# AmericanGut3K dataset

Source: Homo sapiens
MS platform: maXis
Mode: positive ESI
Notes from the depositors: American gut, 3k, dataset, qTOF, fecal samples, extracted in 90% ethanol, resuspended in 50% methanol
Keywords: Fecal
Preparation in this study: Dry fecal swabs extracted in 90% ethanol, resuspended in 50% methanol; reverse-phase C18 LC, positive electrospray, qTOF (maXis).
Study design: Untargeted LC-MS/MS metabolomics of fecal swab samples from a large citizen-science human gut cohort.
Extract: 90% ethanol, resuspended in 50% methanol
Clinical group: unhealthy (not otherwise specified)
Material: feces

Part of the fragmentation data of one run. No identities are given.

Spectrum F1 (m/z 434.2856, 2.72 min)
89.0588 33
133.0848 36
177.1108 18
221.1377 7
371.2260 4
415.2527 100
416.2564 22
417.2577 4
432.2796 37

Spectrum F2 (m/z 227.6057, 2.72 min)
86.0955 10
93.0684 10
113.0462 11
125.0316 11
130.0435 7
136.0368 11
137.1297 10
139.0396 14
145.0163 36
161.0650 43
163.0279 41
169.0056 10
177.0447 10
181.0410 14
183.0762 23
184.0832 12
189.0426 17
189.1019 9
195.0554 10
199.1802 10
204.0614 10
204.0837 9
205.0438 26
205.0864 100
207.0533 46
208.0896 12
210.0717 23
211.0847 14

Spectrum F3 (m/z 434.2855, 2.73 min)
89.0585 27
133.0848 32
177.1111 18
221.1369 5
415.2532 100
416.2565 24
417.2591 5
432.2797 31

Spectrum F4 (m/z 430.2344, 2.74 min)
89.0590 40
133.0848 35
177.1115 17
221.1375 6
415.2531 100
416.2576 10

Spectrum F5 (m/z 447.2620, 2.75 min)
87.0442 5
89.0581 26
103.0379 30
133.0836 21
147.0629 5
175.0936 5
177.1110 15
191.0929 6
221.1383 5
235.1174 8
383.2218 6
393.2093 8
411.2244 9
429.2349 100
430.2361 20
431.2427 5
447.2589 10

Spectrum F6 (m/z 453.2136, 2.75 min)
393.2091 15
451.2154 100
453.2145 11

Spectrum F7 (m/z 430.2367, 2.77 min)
89.0584 62
103.0363 14
131.0676 7
133.0850 52
134.0917 6
147.0665 4
177.1112 33
221.1356 5
235.1148 9
327.1991 6
341.1689 4
415.1859 5
415.2539 100
416.2547 19

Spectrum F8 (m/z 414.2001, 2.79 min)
86.0981 5
89.0588 5
123.0677 11
130.0661 4
133.0890 6
138.0917 26
139.0899 4
143.0680 4
168.0879 5
172.0763 5
183.1006 4
197.0705 5
211.1264 6
213.1042 4
216.0750 5
240.0742 4
241.0362 9
255.1096 15
256.1197 6
260.0932 22
261.0892 7
271.1506 4
272.2758 7
273.1210 100
274.1284 9
275.1109 5
277.1159 26
322.1075 5
323.1089 4
346.9000 5
351.1578 5
355.1477 6
395.1419 5
412.1795 4
414.2052 54

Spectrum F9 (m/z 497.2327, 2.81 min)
158.9646 3
207.0421 4
221.0762 4
223.0532 4
240.1031 4
244.7324 5
253.1349 5
265.1031 3
287.0747 4
344.0915 4
347.0476 4
368.0600 5
451.2144 12
494.2303 6
495.1797 5
495.2394 83
497.2362 100

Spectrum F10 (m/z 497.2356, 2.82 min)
162.0561 2
265.1025 3
299.0737 2
409.1638 2
452.2296 2
495.2410 50
497.2347 100

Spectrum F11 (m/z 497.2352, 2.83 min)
437.2381 9
438.2354 4
495.2408 100
497.2368 45

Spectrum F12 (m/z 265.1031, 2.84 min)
123.0368 7
153.0400 6
162.0546 6
189.0569 7
202.0672 9
214.0573 5
221.1306 7
232.0791 7
234.0804 6
246.1289 5
248.0614 9
261.0861 5
265.1041 100

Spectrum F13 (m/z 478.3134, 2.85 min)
89.0590 49
133.0849 49
177.1111 23
221.1377 7
265.1627 4
415.2529 5
459.2788 100
460.2807 24
461.2891 7
476.3048 49
478.3082 4

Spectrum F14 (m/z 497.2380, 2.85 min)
437.2354 12
495.2406 100
497.2376 14

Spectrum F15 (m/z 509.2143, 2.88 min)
123.9910 14
131.0013 19
132.0733 35
141.0681 16
154.0551 15
168.0713 22
174.0517 24
196.0542 16
205.0888 18
211.0564 18
238.0502 23
246.0445 15
252.0854 20
256.0139 100
258.0113 18
266.1090 18
277.1543 14
279.1032 15
284.0915 21
297.0701 23
310.7197 25
334.9623 25
339.1891 18
364.1815 24
383.2247 16
412.1434 16
416.2124 15
416.9361 22
452.2206 19
456.9812 16
465.1679 22
470.9981 15
502.7224 14
506.2880 22
506.7038 16
507.3157 35

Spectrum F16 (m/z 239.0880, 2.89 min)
116.0596 9
128.0696 7
153.0414 10
164.0699 6
177.1110 9
177.8900 11
206.0704 6
211.1168 10
222.1252 8
225.1021 9
237.1444 6
239.0896 100

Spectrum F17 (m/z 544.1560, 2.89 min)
148.0334 5
186.0840 5
198.0649 5
218.1208 5
241.1601 5
256.0161 13
258.0141 8
266.7931 8
267.1796 5
269.0911 5
292.0694 4
303.0825 7
320.0801 5
327.0977 5
328.0729 5
341.1344 10
347.0854 5
351.1012 5
360.0652 5
360.9363 4
388.0785 4
393.0893 5
480.1406 7
481.1424 7
488.1864 5
490.1266 6
494.7397 4
508.1332 22
509.1399 11
526.1466 16
527.2573 4
540.0509 4
541.2634 100
542.1280 6
542.2610 34
544.1562 81

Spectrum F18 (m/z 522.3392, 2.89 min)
87.0429 4
89.0586 52
133.0849 50
177.1116 24
221.1375 5
503.3058 100
504.3096 22
505.3129 6
520.3323 92
522.3431 4

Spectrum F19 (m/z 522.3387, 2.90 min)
89.0588 46
133.0849 50
177.1106 20
221.1376 9
503.3055 99
504.3087 24
505.3094 6
520.3326 100
522.3363 5

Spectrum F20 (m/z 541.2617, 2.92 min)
256.0123 6
258.0141 10
481.2611 12
539.2658 100
541.2633 54

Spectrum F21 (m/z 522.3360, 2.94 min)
89.0589 45
133.0845 41
177.1103 25
221.1366 7
265.1664 5
503.3058 100
504.3077 27
505.3120 4
520.3322 89

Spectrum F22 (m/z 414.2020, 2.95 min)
123.0653 4
138.0917 29
168.0659 11
213.0975 8
227.1147 8
228.0681 4
255.1099 20
256.1129 4
260.0910 31
261.0875 5
273.1219 100
274.1260 18
275.1055 6
277.1188 44
278.1232 5
397.1920 5
414.2036 55

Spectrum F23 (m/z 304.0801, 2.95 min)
86.0947 5
112.0720 5
136.0844 6
140.0360 5
143.0560 5
143.1201 9
172.0409 14
173.0433 6
184.0406 6
187.0509 5
188.0703 9
192.0510 5
198.0538 11
199.0615 15
200.0325 9
202.0836 6
212.0634 7
214.0466 8
215.0519 10
218.0925 6
225.0421 5
228.0647 9
230.0844 14
248.0730 5
250.9982 4
257.0605 5
258.0782 32
259.0795 8
259.1698 5
280.9739 5
284.0857 5
286.0682 100
287.0724 25
298.1028 5
302.1464 6
304.0804 75

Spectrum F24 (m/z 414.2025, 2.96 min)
124.0765 6
138.0911 30
168.0659 6
200.0697 10
214.0905 4
227.1141 6
229.0952 4
255.1116 27
256.1010 4
260.0878 16
273.1226 100
274.1250 17
275.1053 5
277.1179 28
414.1993 61

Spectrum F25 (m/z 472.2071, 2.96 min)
110.0977 4
124.0742 8
159.1130 5
162.0514 6
173.0786 6
177.1174 5
182.0750 4
183.0893 7
196.0645 5
224.0780 5
227.1760 5
237.0994 7
239.0889 5
257.0925 4
270.1830 5
271.1205 4
274.1473 6
281.0923 13
283.1139 6
299.1014 34
317.1139 100
317.1552 8
318.1119 7
335.1205 19
350.0698 4
377.1022 6
385.1080 8
429.7106 5
431.9199 4
434.0320 6
440.1765 8
445.0964 4
450.8668 5
451.1071 7
452.1150 4
472.2017 20

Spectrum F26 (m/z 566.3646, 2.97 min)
89.0588 39
133.0850 38
177.1113 13
547.3323 69
548.3370 14
564.3578 100
566.3654 7

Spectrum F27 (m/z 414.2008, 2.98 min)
124.0724 7
138.0911 42
198.0795 5
200.0680 6
213.1010 5
227.1169 7
255.1105 26
256.1056 5
260.0916 16
273.1230 100
274.1224 24
275.0968 5
275.1271 4
277.1171 28
278.1214 6
414.2030 48

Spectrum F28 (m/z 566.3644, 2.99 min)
89.0588 25
133.0848 28
177.1104 10
547.3322 63
548.3364 16
549.3379 4
564.3585 100
566.3621 5

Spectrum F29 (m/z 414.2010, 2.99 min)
124.0762 8
133.0850 4
138.0906 40
168.0617 11
200.0688 10
212.0937 5
227.1194 6
255.1095 23
257.0954 5
260.0903 20
273.1225 100
274.1041 4
274.1264 13
277.1164 36
414.2032 57

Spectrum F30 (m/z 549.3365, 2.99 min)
87.0420 6
89.0588 87
133.0849 84
134.0879 6
175.0959 5
177.1105 48
221.1370 19
265.1629 6
283.1740 4
309.1879 5
327.2023 4
353.2169 5
415.2599 6
459.2800 4
503.3077 5
547.3328 100
549.3364 4
